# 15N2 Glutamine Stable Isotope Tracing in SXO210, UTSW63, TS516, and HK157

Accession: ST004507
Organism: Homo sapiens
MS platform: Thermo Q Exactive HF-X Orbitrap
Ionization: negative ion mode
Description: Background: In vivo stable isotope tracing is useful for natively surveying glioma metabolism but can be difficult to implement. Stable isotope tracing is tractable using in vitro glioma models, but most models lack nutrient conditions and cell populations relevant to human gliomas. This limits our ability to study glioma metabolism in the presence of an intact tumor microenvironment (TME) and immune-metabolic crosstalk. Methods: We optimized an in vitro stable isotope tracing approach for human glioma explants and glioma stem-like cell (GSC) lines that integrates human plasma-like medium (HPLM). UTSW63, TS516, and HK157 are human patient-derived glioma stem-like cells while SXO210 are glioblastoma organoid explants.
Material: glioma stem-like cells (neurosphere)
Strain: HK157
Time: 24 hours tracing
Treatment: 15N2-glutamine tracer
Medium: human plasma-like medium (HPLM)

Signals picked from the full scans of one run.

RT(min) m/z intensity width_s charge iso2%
2.94 136.999 1.5e6 11 - -
2.94 260.032 1.3e6 97 - -
2.94 353.049 9.4e5 27 - -
2.94 166.054 8.4e5 27 - -
2.98 185.994 3.0e6 34 - -
3.10 124.999 1.3e7 5 - -
3.14 136.999 1.4e6 11 - -
3.16 168.989 1.3e7 9 - -
3.16 73.029 2.8e6 13 - -
3.16 135.945 2.1e6 18 - -
3.16 208.026 1.4e6 27 - -
3.17 136.015 5.3e6 9 - -
3.17 185.010 4.0e6 9 - -
3.17 223.037 4.0e6 18 - -
3.17 172.958 2.8e6 20 - -
3.17 164.010 2.5e6 22 - -
3.21 73.029 2.7e6 7 - -
3.21 87.045 9.7e5 12 1 -
3.25 94.981 9.5e6 12 - -
3.29 168.989 1.3e7 8 - -
3.31 229.048 4.6e6 18 - -
3.33 212.021 5.9e6 8 - -
3.33 73.029 2.8e6 14 - -
3.33 172.958 2.1e6 8 - -
3.35 124.999 1.4e7 22 1 -
3.35 223.037 3.8e6 12 - -
3.35 185.994 2.9e6 12 - -
3.35 141.017 2.8e6 126 - -
3.35 135.945 2.0e6 6 - -
3.35 136.999 1.3e6 11 - -
3.35 119.035 1.2e6 26 - -
3.37 101.061 2.4e6 14 - -
3.39 94.981 8.8e6 19 - -
3.41 136.015 5.3e6 9 - -
3.43 212.021 5.7e6 18 - -
3.43 185.010 3.7e6 11 - -
3.43 172.958 2.1e6 9 - -
3.47 168.989 1.4e7 12 - -
3.49 155.002 2.4e6 18 - -
3.49 135.945 1.7e6 8 - -
